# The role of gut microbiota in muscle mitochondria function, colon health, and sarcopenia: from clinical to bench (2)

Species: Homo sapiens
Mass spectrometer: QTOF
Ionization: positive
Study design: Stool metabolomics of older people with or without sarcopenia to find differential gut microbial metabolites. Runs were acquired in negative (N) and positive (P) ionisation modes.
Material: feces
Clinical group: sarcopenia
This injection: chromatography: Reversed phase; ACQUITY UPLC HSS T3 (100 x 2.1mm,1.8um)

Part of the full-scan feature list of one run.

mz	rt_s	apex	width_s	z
205.1	281	9.2e2	3	-
183.1	281	1.4e3	3	-
155.0	281	6.8e2	2	-
615.3	282	9.2e2	7	1
631.3	282	2.7e2	2	-
130.2	283	2.9e2	5	-
591.3	283	1.5e3	8	1
317.2	283	9.3e2	6	-
639.3	284	4.1e2	6	-
319.2	285	9.4e2	3	-
142.1	285	4.3e2	2	-
341.1	285	5.1e2	2	-
647.3	287	9.0e2	5	1
359.1	288	1.4e3	3	-
196.1	288	1.2e3	3	-
937.5	288	1.2e3	3	1
455.2	288	7.5e2	3	-
375.2	288	6.1e2	3	-
303.2	288	5.4e2	3	-
673.4	288	4.9e2	2	-
168.1	288	4.0e2	2	-
457.2	289	3.6e2	2	-
953.5	289	3.1e2	2	-
180.1	289	8.5e2	3	-
305.2	289	6.5e2	4	-
437.3	290	1.5e3	3	-
502.3	290	2.6e2	2	-
309.2	290	4.4e2	6	-
251.2	290	2.6e2	5	-
421.2	291	1.2e3	3	-
775.5	291	3.8e2	2	-
87.0	291	3.5e2	6	-
235.1	291	3.4e2	11	-
439.3	291	2.9e2	3	-
450.3	292	4.0e2	9	-
126.1	293	3.0e2	4	-
453.1	293	1.4e3	3	-
174.0	293	3.7e2	13	-
227.1	293	3.2e2	6	-
357.2	294	1.7e3	3	-
